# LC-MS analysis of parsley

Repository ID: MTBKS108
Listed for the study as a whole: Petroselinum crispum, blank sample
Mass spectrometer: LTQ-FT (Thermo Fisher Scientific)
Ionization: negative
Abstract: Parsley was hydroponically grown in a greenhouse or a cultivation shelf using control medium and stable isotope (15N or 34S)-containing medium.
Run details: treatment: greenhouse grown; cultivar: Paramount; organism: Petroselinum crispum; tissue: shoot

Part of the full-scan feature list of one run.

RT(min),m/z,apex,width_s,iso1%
36.71,685.1622,7.8e4,17,27
36.71,619.2246,5.0e4,12,23
36.71,509.2244,4.9e4,19,23
36.71,803.2982,3.0e4,15,29
36.74,655.1517,4.7e4,17,31
36.74,163.0398,3.3e4,10,-
36.74,1067.2890,1.8e4,15,41
36.78,459.1875,9.5e4,17,26
36.78,847.2880,7.3e4,13,33
36.78,526.2246,3.1e4,13,-
36.78,835.3253,2.9e4,11,-
36.78,795.3291,2.7e4,13,34
36.78,552.5339,2.5e4,26,-
36.78,691.2821,1.9e4,13,-
36.81,1261.3499,7.4e4,13,80
36.81,793.2199,6.1e4,11,105
36.81,630.1702,5.8e4,13,54
36.81,813.2464,4.7e4,18,-
36.81,508.2125,4.2e4,22,-
36.81,935.7484,4.0e4,11,26
36.81,967.4045,2.9e4,13,44
36.81,1098.2988,1.8e4,11,40
36.85,1111.3883,4.7e4,13,54
36.85,650.0547,3.6e4,13,-
36.85,761.2884,3.5e4,28,48
36.85,956.2704,3.2e4,13,102
36.85,673.2718,3.1e4,34,41
36.85,690.6827,2.5e4,28,-
36.85,736.7253,2.3e4,9,-
36.85,943.4037,2.3e4,22,54
36.85,1119.3213,1.9e4,14,140
36.89,581.6371,4.2e4,14,-
36.89,517.2329,4.2e4,13,-
36.89,526.2389,4.0e4,14,-
36.89,650.0618,3.8e4,24,-
36.89,613.9436,3.4e4,11,-
36.89,480.4842,3.0e4,16,-
36.89,442.0454,1.8e4,14,-
36.93,815.2046,6.6e4,13,38
36.93,1141.3070,4.2e4,13,70
36.93,805.3144,3.2e4,18,29
36.93,651.1601,2.9e4,16,-
36.93,1109.3368,2.8e4,18,50
36.93,763.3039,2.7e4,32,-
36.93,603.2238,2.5e4,13,-
36.93,1169.4342,1.8e4,13,-
36.97,977.2561,5.7e4,20,58
36.97,581.6158,4.1e4,9,-
36.97,526.2289,3.9e4,15,-
36.97,650.0413,3.8e4,13,-
36.97,703.2460,3.4e4,20,28
36.97,1140.3465,3.3e4,17,111
36.97,613.9292,3.2e4,13,-
36.97,480.4690,3.1e4,13,-
36.97,791.2991,3.0e4,18,38
36.97,377.1457,2.7e4,20,-
36.97,1031.3615,2.4e4,22,54
36.97,1015.2496,2.3e4,22,50
37.00,889.3358,8.4e4,18,41
37.00,563.2349,6.5e4,20,36
37.00,163.0399,6.0e4,28,-
37.00,1303.8987,5.5e4,13,159
37.00,831.2932,5.1e4,24,45
37.00,759.2728,4.7e4,22,38
37.00,533.1157,4.1e4,19,24
37.00,690.6679,2.9e4,15,-
37.00,736.7116,2.8e4,15,-
37.00,1135.4109,2.7e4,15,41
37.00,443.1565,2.6e4,18,-
37.00,327.0976,2.5e4,26,-
37.00,1095.3571,2.5e4,15,62
37.00,325.0877,2.3e4,13,-
37.00,1105.0478,2.1e4,12,-
37.00,442.0279,2.0e4,18,-
37.00,850.0465,1.9e4,22,-
37.00,814.2421,1.8e4,17,106
37.04,757.2568,7.0e4,22,31
37.04,163.0405,4.6e4,24,-
37.04,689.1492,3.2e4,30,42
37.04,130.2414,2.5e4,20,-
37.04,707.2674,2.2e4,30,-
37.04,769.2192,1.9e4,24,-
37.07,647.2199,7.5e4,19,28
37.07,789.3201,6.9e4,19,40
37.07,671.2562,4.5e4,28,48
37.07,997.3571,3.0e4,22,-
37.07,552.5403,2.5e4,15,-
37.07,507.1727,2.4e4,34,-
37.07,673.1759,2.2e4,32,49
37.07,407.1022,2.1e4,24,-
37.07,442.0336,1.9e4,22,-
37.07,1297.8793,1.8e4,8,93
37.11,991.4031,5.9e4,12,61
37.11,775.2677,4.3e4,17,35
37.11,581.6203,4.2e4,39,-
37.11,581.6300,3.9e4,28,-
37.11,971.2756,3.1e4,10,120
37.11,526.2397,2.8e4,16,-
37.11,1381.3312,2.5e4,21,-
37.11,1134.3276,2.4e4,8,92
37.11,773.2515,2.3e4,19,35
37.11,659.2199,2.1e4,19,-
37.11,480.4942,2.0e4,26,-
37.11,1039.4029,1.9e4,10,-
37.11,579.1938,1.9e4,26,-
37.14,713.3032,5.8e4,15,35
37.14,808.2256,5.7e4,10,67
37.14,645.1757,4.4e4,13,-
37.14,731.3138,4.2e4,13,33
37.14,771.2727,4.0e4,16,39
37.14,711.3081,3.7e4,12,-
37.14,650.0706,2.5e4,12,-
37.14,689.2668,2.4e4,28,-
37.17,293.1245,6.2e4,20,14
37.17,965.7587,5.6e4,10,24
37.17,665.2661,4.6e4,15,36
37.17,1285.8425,2.6e4,10,-
37.17,1097.3003,2.5e4,12,47
37.17,713.2305,2.2e4,17,-
37.17,823.2879,1.8e4,12,-
37.21,802.2069,4.3e4,10,69
37.21,433.2084,3.3e4,18,33
37.21,526.2482,2.7e4,16,-
37.25,933.2883,7.9e4,12,44
37.25,1123.3727,6.7e4,16,57
37.25,1125.3423,6.6e4,10,53
37.25,959.2382,3.4e4,8,65
37.25,1122.2891,2.6e4,8,115
37.25,531.1838,2.4e4,14,-
37.25,445.1720,2.2e4,14,-
37.28,339.1664,4.2e4,18,18
37.28,817.2041,3.1e4,12,36
37.28,979.3308,2.5e4,12,67
37.28,702.1524,1.9e4,14,-
37.31,497.1879,8.3e4,18,20
37.31,857.1998,8.1e4,13,37
37.31,1147.3737,4.1e4,14,70
37.31,836.3697,3.3e4,11,48
37.31,297.0475,2.5e4,40,-
37.31,771.1987,2.4e4,18,37
37.31,1013.3144,2.1e4,11,47
37.34,539.2350,4.0e4,13,24
37.34,653.2450,3.4e4,15,36
37.34,945.4187,2.8e4,13,55
37.34,361.1508,2.2e4,22,-
37.37,1233.3158,4.7e4,25,66
37.37,479.2138,3.4e4,13,22
37.37,391.1613,2.7e4,56,-
37.37,857.2731,2.0e4,20,42
37.40,525.2194,7.6e4,13,-
37.43,1101.3672,2.5e4,18,58
37.43,593.1333,2.5e4,28,-
37.43,527.2350,2.0e4,21,-
37.47,563.1622,3.0e4,37,27
37.47,526.2322,2.4e4,24,-
37.47,515.1410,2.1e4,21,-
37.47,389.1821,1.8e4,28,-
37.50,759.3081,3.2e4,17,38
37.50,605.1724,2.1e4,25,30
37.54,1379.3539,4.1e4,11,65
37.54,665.3240,2.8e4,15,30
37.54,433.1720,2.5e4,30,22
37.54,473.1093,2.4e4,15,24
37.54,1111.3157,2.2e4,17,48
37.58,993.3826,6.4e4,20,59
37.58,487.1461,2.7e4,28,28
37.58,947.2464,2.7e4,14,55
37.58,579.2664,2.7e4,14,29
37.58,413.1092,2.6e4,22,-
37.62,963.3348,8.4e4,16,43
37.62,353.0880,2.8e4,14,-
37.66,533.1517,5.5e4,31,25
37.66,755.1828,3.5e4,14,36
37.66,526.2416,2.4e4,21,-
37.70,387.1663,8.1e4,21,17
37.70,863.3195,5.9e4,16,41
37.70,1071.3205,3.0e4,12,44
37.70,377.1818,3.0e4,12,20
37.70,547.1675,2.4e4,47,26
37.70,477.1042,2.2e4,14,-
37.74,695.1464,7.9e4,16,29
37.74,471.1512,5.6e4,14,21
37.74,609.2041,4.6e4,21,26
37.74,857.3096,2.3e4,12,-
37.74,785.2507,2.3e4,19,41
37.77,540.1661,8.1e4,17,23
37.77,353.0880,3.8e4,16,18
37.77,951.4076,2.9e4,16,54
37.77,563.1985,2.1e4,15,30
37.81,969.4181,6.4e4,25,44
37.81,815.2979,4.6e4,21,39
37.81,483.2087,4.3e4,18,27
37.81,523.2038,2.6e4,27,25
37.81,811.3241,2.3e4,24,36
37.81,437.2033,2.1e4,17,25
37.85,711.3082,4.1e4,12,28
37.85,887.2094,3.3e4,26,31
37.88,405.1770,2.2e4,11,-
37.91,579.2299,3.6e4,16,27
37.91,897.3967,2.4e4,13,41
